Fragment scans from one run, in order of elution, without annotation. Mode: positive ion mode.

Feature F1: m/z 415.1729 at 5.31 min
| peak_mz | height |
| ----- | ----- |
| 161.097 | 176 |
| 180.106 | 49 |
| 201.133 | 46 |
| 203.109 | 67 |
| 319.287 | 52 |
| 337.233 | 55 |
| 343.160 | 76 |
| 415.171 | 1000 |

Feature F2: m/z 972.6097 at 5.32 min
| peak_mz | height |
| ----- | ----- |
| 371.166 | 52 |
| 972.606 | 1000 |

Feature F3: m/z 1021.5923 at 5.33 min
| peak_mz | height |
| ----- | ----- |
| 164.104 | 47 |
| 371.158 | 77 |
| 372.168 | 41 |
| 935.518 | 33 |
| 993.629 | 30 |
| 1021.592 | 1000 |

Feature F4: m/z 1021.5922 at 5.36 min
| peak_mz | height |
| ----- | ----- |
| 371.161 | 30 |
| 1000.624 | 40 |
| 1021.589 | 1000 |

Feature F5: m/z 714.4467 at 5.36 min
| peak_mz | height |
| ----- | ----- |
| 177.093 | 53 |
| 213.133 | 51 |
| 371.165 | 55 |
| 403.171 | 98 |
| 710.480 | 48 |
| 714.447 | 1000 |

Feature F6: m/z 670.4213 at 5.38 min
| peak_mz | height |
| ----- | ----- |
| 114.090 | 17 |
| 199.090 | 15 |
| 242.139 | 14 |
| 243.124 | 15 |
| 279.191 | 19 |
| 403.169 | 41 |
| 404.164 | 14 |
| 415.172 | 16 |
| 468.306 | 45 |
| 653.398 | 13 |
| 667.245 | 13 |
| 667.477 | 27 |
| 670.421 | 1000 |

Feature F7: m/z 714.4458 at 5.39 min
| peak_mz | height |
| ----- | ----- |
| 177.092 | 98 |
| 372.165 | 69 |
| 403.173 | 134 |
| 714.446 | 1000 |

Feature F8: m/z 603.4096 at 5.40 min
| peak_mz | height |
| ----- | ----- |
| 121.064 | 225 |
| 133.086 | 359 |
| 147.080 | 102 |
| 149.096 | 138 |
| 165.090 | 169 |
| 175.097 | 90 |
| 177.113 | 203 |
| 211.133 | 96 |
| 233.190 | 191 |
| 255.156 | 75 |
| 277.219 | 247 |
| 278.220 | 76 |
| 279.191 | 263 |
| 321.245 | 145 |
| 379.283 | 81 |
| 491.283 | 160 |
| 492.281 | 121 |
| 603.409 | 1000 |

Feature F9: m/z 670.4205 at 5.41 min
| peak_mz | height |
| ----- | ----- |
| 269.089 | 33 |
| 279.188 | 18 |
| 371.161 | 24 |
| 403.174 | 53 |
| 404.169 | 18 |
| 415.172 | 22 |
| 419.223 | 26 |
| 468.308 | 36 |
| 531.367 | 19 |
| 649.443 | 25 |
| 667.474 | 33 |
| 668.377 | 26 |
| 668.466 | 19 |
| 670.421 | 1000 |

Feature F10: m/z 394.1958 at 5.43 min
| peak_mz | height |
| ----- | ----- |
| 99.026 | 47 |
| 105.070 | 47 |
| 121.090 | 49 |
| 131.085 | 53 |
| 139.057 | 50 |
| 140.053 | 43 |
| 145.101 | 42 |
| 152.052 | 56 |
| 177.094 | 54 |
| 392.229 | 44 |
| 394.196 | 1000 |

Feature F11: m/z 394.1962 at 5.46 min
| peak_mz | height |
| ----- | ----- |
| 91.054 | 46 |
| 119.026 | 42 |
| 131.085 | 36 |
| 137.038 | 28 |
| 138.038 | 28 |
| 145.096 | 59 |
| 148.112 | 39 |
| 152.051 | 38 |
| 166.066 | 43 |
| 177.092 | 49 |
| 181.096 | 26 |
| 362.170 | 49 |
| 379.309 | 29 |
| 394.195 | 1000 |

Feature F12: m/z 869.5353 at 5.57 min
| peak_mz | height |
| ----- | ----- |
| 422.259 | 21 |
| 450.251 | 16 |
| 511.293 | 11 |
| 535.347 | 14 |
| 536.354 | 26 |
| 539.284 | 15 |
| 567.304 | 16 |
| 643.386 | 21 |
| 648.430 | 13 |
| 655.444 | 11 |
| 756.465 | 12 |
| 797.477 | 31 |
| 798.483 | 14 |
| 839.519 | 12 |
| 840.515 | 15 |
| 841.531 | 12 |
| 851.524 | 25 |
| 869.535 | 1000 |

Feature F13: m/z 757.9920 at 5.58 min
| peak_mz | height |
| ----- | ----- |
| 125.097 | 204 |
| 139.113 | 96 |
| 157.122 | 422 |
| 167.105 | 93 |
| 236.164 | 249 |
| 284.193 | 122 |
| 294.205 | 629 |
| 295.207 | 111 |
| 298.213 | 143 |
| 306.182 | 414 |
| 307.167 | 188 |
| 324.191 | 1000 |
| 325.193 | 268 |
| 326.232 | 430 |
| 327.234 | 120 |
| 355.232 | 90 |
| 369.248 | 127 |
| 411.295 | 132 |

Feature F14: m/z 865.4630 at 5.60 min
| peak_mz | height |
| ----- | ----- |
| 200.165 | 375 |
| 201.124 | 411 |
| 281.143 | 228 |
| 341.242 | 1000 |
| 342.247 | 467 |
| 428.267 | 225 |
| 535.342 | 242 |
| 654.450 | 702 |
| 655.440 | 421 |
| 656.445 | 239 |
| 797.475 | 568 |
| 839.509 | 221 |

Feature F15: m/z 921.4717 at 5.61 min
| peak_mz | height |
| ----- | ----- |
| 801.412 | 40 |
| 900.487 | 68 |
| 901.499 | 58 |
| 917.453 | 40 |
| 921.473 | 1000 |

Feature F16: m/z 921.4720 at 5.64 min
| peak_mz | height |
| ----- | ----- |
| 572.332 | 42 |
| 801.406 | 30 |
| 900.493 | 36 |
| 921.473 | 1000 |

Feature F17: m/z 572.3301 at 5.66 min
| peak_mz | height |
| ----- | ----- |
| 121.068 | 34 |
| 134.095 | 52 |
| 177.110 | 51 |
| 210.146 | 108 |
| 232.138 | 53 |
| 233.196 | 38 |
| 301.153 | 88 |
| 302.154 | 38 |
| 345.176 | 89 |
| 371.164 | 46 |
| 415.221 | 212 |
| 416.223 | 88 |
| 416.282 | 36 |
| 421.241 | 39 |
| 459.249 | 52 |
| 544.333 | 72 |
| 559.393 | 63 |
| 572.329 | 1000 |

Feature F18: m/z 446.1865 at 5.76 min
| peak_mz | height |
| ----- | ----- |
| 121.062 | 333 |
| 243.121 | 354 |
| 315.179 | 1000 |
| 316.188 | 351 |
| 401.167 | 475 |
| 427.307 | 940 |
| 428.313 | 472 |
| 443.252 | 255 |

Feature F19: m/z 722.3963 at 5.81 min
| peak_mz | height |
| ----- | ----- |
| 111.043 | 200 |
| 171.069 | 178 |
| 184.104 | 135 |
| 243.118 | 168 |
| 371.169 | 144 |
| 722.392 | 1000 |

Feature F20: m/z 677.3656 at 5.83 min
| peak_mz | height |
| ----- | ----- |
| 111.043 | 46 |
| 127.035 | 112 |
| 170.089 | 66 |
| 215.092 | 62 |
| 243.125 | 52 |
| 309.171 | 44 |
| 331.173 | 81 |
| 349.186 | 81 |
| 657.390 | 77 |
| 658.407 | 44 |
| 677.364 | 1000 |

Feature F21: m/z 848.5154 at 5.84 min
| peak_mz | height |
| ----- | ----- |
| 105.072 | 85 |
| 106.074 | 59 |
| 121.068 | 54 |
| 133.088 | 82 |
| 149.093 | 82 |
| 225.125 | 58 |
| 228.159 | 57 |
| 327.222 | 47 |
| 341.242 | 160 |
| 347.219 | 48 |
| 515.319 | 1000 |
| 515.420 | 50 |
| 516.323 | 396 |
| 517.326 | 55 |
| 654.450 | 107 |
| 848.517 | 151 |

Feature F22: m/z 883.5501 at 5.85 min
| peak_mz | height |
| ----- | ----- |
| 109.099 | 24 |
| 205.127 | 24 |
| 210.150 | 32 |
| 342.238 | 20 |
| 422.276 | 25 |
| 449.291 | 28 |
| 456.276 | 20 |
| 457.283 | 17 |
| 535.349 | 33 |
| 536.356 | 25 |
| 543.311 | 21 |
| 654.436 | 19 |
| 811.508 | 17 |
| 853.526 | 20 |
| 865.552 | 21 |
| 880.513 | 17 |
| 883.549 | 1000 |

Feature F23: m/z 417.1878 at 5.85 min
| peak_mz | height |
| ----- | ----- |
| 191.107 | 29 |
| 205.122 | 197 |
| 417.188 | 1000 |

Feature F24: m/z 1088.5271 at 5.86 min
| peak_mz | height |
| ----- | ----- |
| 223.124 | 60 |
| 244.133 | 1000 |
| 245.136 | 275 |
| 515.323 | 73 |
| 627.282 | 46 |
| 845.404 | 301 |
| 846.404 | 188 |
| 847.410 | 79 |
| 1088.529 | 165 |

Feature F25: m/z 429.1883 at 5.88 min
| peak_mz | height |
| ----- | ----- |
| 121.064 | 14 |
| 134.096 | 14 |
| 151.036 | 14 |
| 159.078 | 13 |
| 161.095 | 136 |
| 162.099 | 20 |
| 200.166 | 20 |
| 203.109 | 13 |
| 205.122 | 13 |
| 208.133 | 24 |
| 243.099 | 17 |
| 315.179 | 17 |
| 341.237 | 20 |
| 353.226 | 25 |
| 357.166 | 32 |
| 358.169 | 13 |
| 427.292 | 16 |
| 429.189 | 1000 |

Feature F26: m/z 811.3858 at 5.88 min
| peak_mz | height |
| ----- | ----- |
| 205.123 | 116 |
| 345.165 | 40 |
| 417.189 | 1000 |
| 418.192 | 211 |
| 809.442 | 42 |

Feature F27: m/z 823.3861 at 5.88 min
| peak_mz | height |
| ----- | ----- |
| 161.097 | 61 |
| 205.123 | 121 |
| 345.167 | 42 |
| 357.165 | 47 |
| 417.188 | 841 |
| 418.191 | 211 |
| 429.188 | 1000 |
| 430.191 | 226 |

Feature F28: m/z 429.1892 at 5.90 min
| peak_mz | height |
| ----- | ----- |
| 121.066 | 18 |
| 134.096 | 18 |
| 147.080 | 17 |
| 161.096 | 203 |
| 162.100 | 36 |
| 175.111 | 9 |
| 200.164 | 12 |
| 203.107 | 24 |
| 204.108 | 9 |
| 205.121 | 8 |
| 208.132 | 18 |
| 243.097 | 14 |
| 341.244 | 26 |
| 353.230 | 9 |
| 357.165 | 25 |
| 429.188 | 1000 |

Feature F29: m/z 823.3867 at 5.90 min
| peak_mz | height |
| ----- | ----- |
| 161.097 | 58 |
| 203.105 | 54 |
| 205.122 | 100 |
| 206.126 | 41 |
| 345.164 | 51 |
| 417.189 | 933 |
| 418.191 | 223 |
| 429.189 | 1000 |
| 430.191 | 197 |

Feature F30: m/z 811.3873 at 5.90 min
| peak_mz | height |
| ----- | ----- |
| 161.096 | 42 |
| 205.122 | 111 |
| 345.166 | 45 |
| 417.189 | 1000 |
| 418.192 | 220 |
| 419.196 | 57 |

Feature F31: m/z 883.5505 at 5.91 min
| peak_mz | height |
| ----- | ----- |
| 205.121 | 39 |
| 265.077 | 23 |
| 341.241 | 38 |
| 342.247 | 35 |
| 379.152 | 23 |
| 451.166 | 38 |
| 456.289 | 42 |
| 456.337 | 21 |
| 457.337 | 21 |
| 474.346 | 27 |
| 475.325 | 35 |
| 479.259 | 25 |
| 543.312 | 20 |
| 648.422 | 24 |
| 654.442 | 22 |
| 655.443 | 29 |
| 811.489 | 23 |
| 883.550 | 1000 |

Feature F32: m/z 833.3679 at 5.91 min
| peak_mz | height |
| ----- | ----- |
| 161.096 | 202 |
| 203.106 | 127 |
| 204.111 | 70 |
| 267.097 | 88 |
| 357.167 | 102 |
| 367.148 | 157 |
| 368.151 | 60 |
| 407.206 | 43 |
| 429.189 | 1000 |
| 430.192 | 190 |
| 439.168 | 171 |

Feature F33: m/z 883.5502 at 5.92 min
| peak_mz | height |
| ----- | ----- |
| 228.160 | 17 |
| 342.247 | 13 |
| 379.148 | 16 |
| 399.219 | 17 |
| 450.256 | 14 |
| 451.164 | 14 |
| 457.339 | 16 |
| 474.338 | 13 |
| 481.221 | 22 |
| 535.352 | 20 |
| 553.305 | 16 |
| 648.434 | 16 |
| 655.451 | 24 |
| 811.492 | 16 |
| 853.549 | 16 |
| 866.546 | 16 |
| 881.583 | 17 |
| 883.550 | 1000 |

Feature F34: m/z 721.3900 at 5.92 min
| peak_mz | height |
| ----- | ----- |
| 105.071 | 42 |
| 287.146 | 21 |
| 302.332 | 32 |
| 375.199 | 29 |
| 385.173 | 24 |
| 391.190 | 21 |
| 399.219 | 34 |
| 417.194 | 27 |
| 717.445 | 73 |
| 718.441 | 39 |
| 719.438 | 36 |
| 721.391 | 1000 |

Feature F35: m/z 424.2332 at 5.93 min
| peak_mz | height |
| ----- | ----- |
| 121.066 | 58 |
| 159.079 | 56 |
| 161.096 | 1000 |
| 162.100 | 211 |
| 167.085 | 48 |
| 175.110 | 161 |
| 203.107 | 655 |
| 204.113 | 88 |
| 315.179 | 54 |

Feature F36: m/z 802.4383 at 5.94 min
| peak_mz | height |
| ----- | ----- |
| 205.120 | 28 |
| 280.074 | 24 |
| 363.114 | 53 |
| 464.152 | 118 |
| 465.158 | 59 |
| 476.154 | 62 |
| 502.172 | 36 |
| 517.364 | 42 |
| 518.369 | 32 |
| 520.181 | 119 |
| 522.170 | 22 |
| 527.341 | 24 |
| 759.416 | 29 |
| 760.409 | 26 |
| 784.425 | 59 |
| 785.437 | 32 |
| 786.451 | 31 |
| 802.437 | 1000 |

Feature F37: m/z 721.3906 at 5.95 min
| peak_mz | height |
| ----- | ----- |
| 105.069 | 88 |
| 199.094 | 55 |
| 215.091 | 43 |
| 262.102 | 36 |
| 451.173 | 39 |
| 702.416 | 35 |
| 717.443 | 67 |
| 717.494 | 49 |
| 718.437 | 39 |
| 719.437 | 58 |
| 721.391 | 1000 |

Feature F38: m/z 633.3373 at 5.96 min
| peak_mz | height |
| ----- | ----- |
| 127.036 | 76 |
| 141.054 | 68 |
| 142.055 | 41 |
| 171.064 | 72 |
| 188.072 | 45 |
| 199.093 | 118 |
| 216.098 | 42 |
| 271.146 | 43 |
| 287.143 | 79 |
| 437.225 | 72 |
| 633.338 | 1000 |

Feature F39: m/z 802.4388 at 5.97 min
| peak_mz | height |
| ----- | ----- |
| 205.118 | 32 |
| 280.075 | 55 |
| 282.073 | 42 |
| 363.106 | 50 |
| 399.216 | 28 |
| 464.156 | 64 |
| 465.164 | 31 |
| 476.155 | 28 |
| 502.173 | 43 |
| 517.356 | 26 |
| 520.186 | 73 |
| 521.187 | 35 |
| 758.405 | 52 |
| 760.419 | 36 |
| 784.428 | 89 |
| 786.439 | 36 |
| 802.438 | 1000 |

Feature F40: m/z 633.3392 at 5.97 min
| peak_mz | height |
| ----- | ----- |
| 127.037 | 38 |
| 155.064 | 58 |
| 199.093 | 114 |
| 215.086 | 42 |
| 218.073 | 39 |
| 287.148 | 41 |
| 427.288 | 45 |
| 515.305 | 49 |
| 630.388 | 40 |
| 633.340 | 1000 |

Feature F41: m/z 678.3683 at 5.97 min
| peak_mz | height |
| ----- | ----- |
| 141.056 | 50 |
| 172.070 | 49 |
| 243.124 | 84 |
| 313.273 | 48 |
| 678.368 | 1000 |

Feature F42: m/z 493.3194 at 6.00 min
| peak_mz | height |
| ----- | ----- |
| 95.085 | 67 |
| 109.100 | 43 |
| 239.237 | 424 |
| 240.239 | 172 |
| 257.249 | 83 |
| 275.253 | 41 |
| 313.273 | 1000 |
| 314.277 | 200 |
| 315.278 | 87 |
| 331.285 | 460 |
| 332.287 | 96 |
| 493.313 | 417 |

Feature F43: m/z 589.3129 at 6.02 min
| peak_mz | height |
| ----- | ----- |
| 111.042 | 57 |
| 126.063 | 80 |
| 127.038 | 97 |
| 141.054 | 53 |
| 155.066 | 76 |
| 171.066 | 60 |
| 225.110 | 120 |
| 243.112 | 58 |
| 251.135 | 86 |
| 409.241 | 71 |
| 445.207 | 65 |
| 589.312 | 1000 |

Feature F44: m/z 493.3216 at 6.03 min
| peak_mz | height |
| ----- | ----- |
| 95.088 | 54 |
| 109.102 | 93 |
| 123.123 | 47 |
| 137.133 | 53 |
| 183.103 | 54 |
| 239.236 | 507 |
| 240.242 | 244 |
| 243.130 | 47 |
| 257.244 | 53 |
| 313.274 | 1000 |
| 314.276 | 260 |
| 331.282 | 500 |
| 332.284 | 89 |
| 474.388 | 69 |

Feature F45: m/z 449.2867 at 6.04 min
| peak_mz | height |
| ----- | ----- |
| 156.121 | 56 |
| 199.091 | 55 |
| 337.156 | 87 |
| 449.290 | 1000 |

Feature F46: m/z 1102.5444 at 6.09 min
| peak_mz | height |
| ----- | ----- |
| 244.133 | 1000 |
| 245.137 | 167 |
| 859.420 | 276 |
| 860.424 | 136 |
| 861.420 | 49 |
| 1102.546 | 129 |

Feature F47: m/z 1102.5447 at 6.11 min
| peak_mz | height |
| ----- | ----- |
| 244.134 | 1000 |
| 245.137 | 209 |
| 859.418 | 193 |
| 860.423 | 95 |
| 861.415 | 68 |
| 1102.542 | 100 |

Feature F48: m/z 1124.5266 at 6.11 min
| peak_mz | height |
| ----- | ----- |
| 515.311 | 79 |
| 1124.526 | 1000 |

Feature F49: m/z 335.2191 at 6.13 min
| peak_mz | height |
| ----- | ----- |
| 227.197 | 72 |
| 287.199 | 33 |
| 303.191 | 64 |
| 335.218 | 1000 |

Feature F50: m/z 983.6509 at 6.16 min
| peak_mz | height |
| ----- | ----- |
| 142.087 | 19 |
| 522.370 | 24 |
| 983.648 | 1000 |

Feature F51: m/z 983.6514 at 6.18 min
| peak_mz | height |
| ----- | ----- |
| 142.087 | 7 |
| 553.387 | 7 |
| 689.455 | 8 |
| 856.554 | 7 |
| 961.676 | 6 |
| 962.676 | 10 |
| 963.675 | 6 |
| 964.687 | 7 |
| 983.651 | 1000 |

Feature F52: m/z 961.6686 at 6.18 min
| peak_mz | height |
| ----- | ----- |
| 114.091 | 270 |
| 142.086 | 791 |
| 168.102 | 259 |
| 182.118 | 347 |
| 210.149 | 180 |
| 241.190 | 175 |
| 313.212 | 490 |
| 314.216 | 130 |
| 386.299 | 135 |
| 409.279 | 320 |
| 440.312 | 233 |
| 441.313 | 92 |
| 522.363 | 164 |
| 553.395 | 333 |
| 554.392 | 141 |
| 794.571 | 253 |
| 795.573 | 133 |
| 961.669 | 1000 |

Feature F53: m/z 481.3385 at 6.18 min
| peak_mz | height |
| ----- | ----- |
| 100.111 | 208 |
| 168.102 | 248 |
| 169.134 | 350 |
| 170.140 | 106 |
| 182.115 | 111 |
| 186.113 | 152 |
| 197.129 | 203 |
| 210.147 | 111 |
| 228.157 | 128 |
| 296.194 | 141 |
| 313.213 | 208 |
| 375.263 | 137 |
| 381.289 | 141 |
| 409.281 | 255 |
| 417.788 | 254 |
| 424.794 | 299 |
| 425.299 | 135 |
| 481.338 | 1000 |

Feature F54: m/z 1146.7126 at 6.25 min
| peak_mz | height |
| ----- | ----- |
| 387.264 | 85 |
| 388.275 | 60 |
| 456.275 | 76 |
| 701.469 | 53 |
| 1146.715 | 1000 |

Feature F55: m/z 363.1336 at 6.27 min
| peak_mz | height |
| ----- | ----- |
| 105.068 | 29 |
| 119.084 | 25 |
| 120.090 | 15 |
| 131.086 | 14 |
| 134.099 | 14 |
| 145.099 | 17 |
| 157.059 | 14 |
| 158.063 | 24 |
| 188.154 | 24 |
| 208.073 | 25 |
| 226.127 | 28 |
| 254.117 | 31 |
| 291.112 | 164 |
| 292.111 | 20 |
| 293.109 | 17 |
| 325.083 | 21 |
| 361.232 | 25 |
| 363.133 | 1000 |

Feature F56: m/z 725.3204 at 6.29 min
| peak_mz | height |
| ----- | ----- |
| 151.110 | 44 |
| 158.031 | 40 |
| 159.042 | 42 |
| 230.053 | 109 |
| 313.094 | 276 |
| 314.100 | 60 |
| 315.088 | 96 |
| 383.186 | 54 |
| 385.115 | 1000 |
| 385.177 | 446 |
| 386.119 | 263 |
| 386.185 | 89 |
| 387.114 | 252 |
| 388.122 | 52 |
| 429.185 | 54 |
| 556.842 | 59 |
| 722.400 | 53 |

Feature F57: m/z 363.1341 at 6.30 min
| peak_mz | height |
| ----- | ----- |
| 91.060 | 15 |
| 119.087 | 66 |
| 134.104 | 17 |
| 145.103 | 25 |
| 157.057 | 25 |
| 161.130 | 17 |
| 187.152 | 16 |
| 208.070 | 45 |
| 223.123 | 24 |
| 291.112 | 131 |
| 292.118 | 28 |
| 293.109 | 41 |
| 325.089 | 17 |
| 361.234 | 23 |
| 363.133 | 1000 |

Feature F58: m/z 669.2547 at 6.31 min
| peak_mz | height |
| ----- | ----- |
| 450.780 | 57 |
| 475.214 | 56 |
| 508.218 | 70 |
| 511.240 | 75 |
| 523.231 | 110 |
| 539.228 | 68 |
| 551.224 | 61 |
| 553.247 | 243 |
| 554.248 | 157 |
| 565.241 | 70 |
| 567.222 | 220 |
| 568.234 | 99 |
| 569.222 | 74 |
| 581.230 | 126 |
| 582.246 | 389 |
| 583.248 | 137 |
| 667.237 | 129 |
| 669.254 | 1000 |

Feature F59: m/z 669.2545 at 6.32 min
| peak_mz | height |
| ----- | ----- |
| 524.231 | 67 |
| 533.216 | 97 |
| 537.254 | 76 |
| 539.229 | 117 |
| 553.247 | 219 |
| 554.254 | 133 |
| 555.252 | 101 |
| 565.204 | 63 |
| 565.246 | 74 |
| 566.250 | 66 |
| 567.223 | 353 |
| 568.228 | 84 |
| 582.247 | 391 |
| 583.252 | 179 |
| 643.200 | 105 |
| 644.198 | 63 |
| 667.235 | 117 |
| 669.252 | 1000 |

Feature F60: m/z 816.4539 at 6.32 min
| peak_mz | height |
| ----- | ----- |
| 294.088 | 58 |
| 377.127 | 58 |
| 385.116 | 35 |
| 478.177 | 83 |
| 490.176 | 53 |
| 516.183 | 65 |
| 534.202 | 121 |
| 772.421 | 65 |
| 798.441 | 71 |
| 799.437 | 38 |
| 800.448 | 34 |
| 816.456 | 1000 |

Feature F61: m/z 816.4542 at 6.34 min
| peak_mz | height |
| ----- | ----- |
| 294.092 | 62 |
| 478.170 | 67 |
| 534.204 | 89 |
| 535.208 | 41 |
| 772.430 | 41 |
| 798.438 | 68 |
| 814.501 | 36 |
| 816.453 | 1000 |

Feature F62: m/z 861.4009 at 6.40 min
| peak_mz | height |
| ----- | ----- |
| 205.124 | 49 |
| 267.098 | 312 |
| 381.164 | 609 |
| 382.168 | 124 |
| 383.172 | 44 |
| 453.186 | 1000 |
| 454.188 | 216 |
| 455.188 | 42 |
| 861.398 | 196 |

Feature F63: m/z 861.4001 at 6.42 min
| peak_mz | height |
| ----- | ----- |
| 205.121 | 73 |
| 267.096 | 496 |
| 268.100 | 122 |
| 341.243 | 104 |
| 381.165 | 889 |
| 382.169 | 171 |
| 394.158 | 42 |
| 431.201 | 66 |
| 449.181 | 41 |
| 453.185 | 1000 |
| 454.190 | 330 |
| 455.190 | 54 |
| 861.401 | 243 |

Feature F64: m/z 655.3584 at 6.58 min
| peak_mz | height |
| ----- | ----- |
| 119.092 | 25 |
| 141.052 | 24 |
| 145.106 | 24 |
| 225.112 | 27 |
| 319.188 | 32 |
| 385.178 | 25 |
| 568.259 | 34 |
| 569.263 | 40 |
| 611.371 | 32 |
| 619.383 | 79 |
| 655.358 | 1000 |

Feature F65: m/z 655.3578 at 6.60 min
| peak_mz | height |
| ----- | ----- |
| 123.080 | 11 |
| 145.100 | 13 |
| 173.120 | 20 |
| 189.127 | 19 |
| 235.160 | 19 |
| 251.125 | 11 |
| 287.164 | 11 |
| 309.164 | 12 |
| 313.279 | 11 |
| 319.195 | 13 |
| 405.240 | 12 |
| 619.381 | 49 |
| 620.383 | 39 |
| 653.411 | 14 |
| 655.359 | 1000 |

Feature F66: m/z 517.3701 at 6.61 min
| peak_mz | height |
| ----- | ----- |
| 515.316 | 105 |
| 515.454 | 53 |
| 517.371 | 1000 |

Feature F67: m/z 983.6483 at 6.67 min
| peak_mz | height |
| ----- | ----- |
| 574.339 | 51 |
| 983.650 | 1000 |

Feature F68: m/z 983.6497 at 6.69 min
| peak_mz | height |
| ----- | ----- |
| 178.090 | 43 |
| 574.349 | 85 |
| 983.651 | 1000 |

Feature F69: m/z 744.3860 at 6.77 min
| peak_mz | height |
| ----- | ----- |
| 313.270 | 88 |
| 543.294 | 86 |
| 740.429 | 104 |
| 741.490 | 84 |
| 742.539 | 79 |
| 744.385 | 1000 |

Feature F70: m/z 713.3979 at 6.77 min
| peak_mz | height |
| ----- | ----- |
| 241.086 | 29 |
| 677.429 | 31 |
| 693.421 | 36 |
| 713.398 | 1000 |

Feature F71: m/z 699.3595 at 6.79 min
| peak_mz | height |
| ----- | ----- |
| 120.092 | 21 |
| 147.047 | 37 |
| 199.111 | 32 |
| 281.151 | 21 |
| 287.179 | 24 |
| 499.279 | 42 |
| 695.398 | 25 |
| 696.402 | 61 |
| 699.359 | 1000 |

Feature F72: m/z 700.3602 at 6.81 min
| peak_mz | height |
| ----- | ----- |
| 148.050 | 43 |
| 155.080 | 48 |
| 399.204 | 48 |
| 696.404 | 52 |
| 700.364 | 1000 |

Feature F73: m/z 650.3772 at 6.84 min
| peak_mz | height |
| ----- | ----- |
| 103.021 | 206 |
| 104.020 | 91 |
| 145.066 | 209 |
| 147.047 | 1000 |
| 148.047 | 123 |
| 149.046 | 95 |
| 189.094 | 71 |
| 191.073 | 218 |
| 221.084 | 121 |
| 235.100 | 98 |
| 239.095 | 205 |
| 240.096 | 101 |
| 279.125 | 109 |
| 411.205 | 112 |
| 453.251 | 793 |
| 454.253 | 237 |
| 455.249 | 112 |
| 650.378 | 654 |

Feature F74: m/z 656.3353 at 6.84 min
| peak_mz | height |
| ----- | ----- |
| 149.042 | 37 |
| 385.168 | 40 |
| 455.253 | 32 |
| 653.271 | 35 |
| 653.388 | 31 |
| 654.429 | 34 |
| 656.335 | 1000 |

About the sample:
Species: Cyanobacteria
Acquired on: maXis
Study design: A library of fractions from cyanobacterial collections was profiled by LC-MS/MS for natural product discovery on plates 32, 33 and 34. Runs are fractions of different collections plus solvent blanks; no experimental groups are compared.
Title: Cyanobacteria Plate 32 33 34
Repository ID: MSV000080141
